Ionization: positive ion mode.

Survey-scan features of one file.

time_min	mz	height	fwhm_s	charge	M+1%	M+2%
0.33	368.129	2.5e4	1	-	-	-
0.33	505.098	2.2e4	1	-	-	-
0.33	527.091	2.1e4	1	-	-	-
0.33	207.051	4.5e5	2	1	5	5
0.33	343.027	2.3e5	1	-	-	-
0.33	216.014	1.9e5	2	-	-	-
0.33	359.003	1.7e5	1	-	-	-
0.33	200.039	1.3e5	2	1	6	-
0.33	327.052	1.1e5	2	1	8	-
0.33	452.091	6.1e4	2	1	15	-
0.33	663.065	4.5e4	1	-	-	-
0.33	178.057	4.2e4	2	-	-	-
0.33	494.977	4.1e4	1	-	-	-
0.33	471.134	3.9e4	1	-	-	-
0.33	468.066	3.0e4	1	-	-	-
0.33	679.040	2.9e4	1	-	-	-
0.33	510.951	2.3e4	1	-	-	-
0.33	122.922	2.3e4	1	-	-	-
0.33	487.108	2.3e4	1	-	-	-
0.33	291.012	2.2e4	1	-	-	-
0.33	455.158	2.2e4	1	-	-	-
0.33	367.963	2.0e4	1	-	-	-
0.34	235.056	2.8e5	1	-	-	-
0.34	251.029	1.4e5	1	-	-	-
0.34	219.083	1.4e5	2	-	-	-
0.34	231.988	9.9e4	1	-	-	-
0.34	372.051	3.9e4	1	-	-	-
0.34	197.099	3.1e4	2	-	-	-
0.34	179.089	2.4e4	2	-	-	-
0.34	213.074	4.4e4	2	-	-	-
0.34	196.877	3.8e4	1	-	-	-
0.34	180.902	3.3e4	1	-	-	-
0.35	203.052	3.5e4	1	-	-	-
0.35	201.933	2.3e4	2	-	-	-
0.35	175.119	2.5e6	2	1	6	-
0.35	104.106	2.1e6	2	1	4	-
0.35	158.092	1.1e5	2	-	-	-
0.35	175.357	4.9e4	1	-	-	-
0.35	305.917	2.1e4	2	-	-	-
0.35	189.134	2.0e4	1	-	-	-
0.36	156.076	1.9e5	2	-	-	-
0.36	110.070	1.4e5	2	1	5	-
0.36	169.984	3.9e4	2	-	-	-
0.36	332.956	3.8e4	1	-	-	-
0.36	184.073	3.7e4	2	-	-	-
0.36	304.161	2.7e4	2	1	13	-
0.36	316.983	2.5e4	1	-	-	-
0.36	137.068	2.2e4	2	-	-	-
0.36	452.917	2.1e4	1	-	-	-
0.36	104.344	2.0e4	1	-	-	-
0.36	130.048	4.2e5	1	1	4	-
0.36	159.076	3.1e5	2	1	5	-
0.36	148.060	1.7e5	2	1	5	-
0.36	198.084	5.8e4	2	1	7	-
0.36	84.042	5.6e4	2	-	-	-
0.36	102.053	2.2e4	2	-	-	-
0.36	113.068	2.1e4	2	-	-	-
0.37	118.086	6.2e5	2	1	4	-
0.37	381.961	2.0e4	2	-	-	-
0.37	114.063	1.9e4	2	-	-	-
0.37	203.150	1.3e6	2	1	7	-
0.37	132.076	2.8e5	2	1	4	-
0.37	98.983	6.6e4	3	-	-	-
0.37	264.118	4.4e4	2	-	-	-
0.37	129.064	1.9e4	1	-	-	-
0.38	146.117	1.4e6	2	1	5	-
0.38	275.162	4.1e4	2	-	-	-
0.38	116.070	3.5e5	2	1	4	-
0.38	134.116	6.4e4	2	1	6	-
0.38	287.246	4.7e4	1	-	-	-
0.38	251.993	2.0e4	2	-	-	-
0.38	422.107	1.9e4	2	-	-	-
0.39	128.069	4.5e4	2	-	-	-
0.39	447.167	2.8e4	1	1	19	-
0.39	144.100	2.3e4	2	-	-	-
0.40	258.146	1.5e5	1	-	-	-
0.40	259.094	8.6e4	1	-	-	-
0.40	286.151	7.4e4	2	-	-	-
0.40	160.132	4.6e4	1	1	7	-
0.40	150.076	4.5e4	1	1	8	-
0.40	299.085	3.3e4	2	-	-	-
0.40	249.107	3.1e4	2	-	-	-
0.40	241.080	2.1e4	2	-	-	-
0.40	361.184	2.1e4	2	-	-	-
0.40	189.122	1.9e4	2	-	-	-
0.41	247.138	3.4e4	2	-	-	-
0.42	176.120	2.1e4	4	1	9	-
0.42	254.011	2.0e4	3	-	-	-
0.44	130.085	4.8e4	6	1	7	-
0.45	136.929	2.3e4	9	-	-	-
0.45	177.958	9.6e4	9	1	2	-
0.49	258.143	2.4e4	4	-	-	-
0.52	84.959	9.5e5	1	-	-	-
0.52	298.043	1.1e5	2	-	-	-
0.52	97.990	3.7e4	1	-	-	-
0.52	141.000	1.9e4	1	-	-	-
0.53	273.112	2.0e4	2	-	-	-
0.53	202.039	4.2e4	3	-	-	-
0.54	199.004	6.0e4	2	-	-	-
0.54	189.124	2.8e4	2	-	-	-
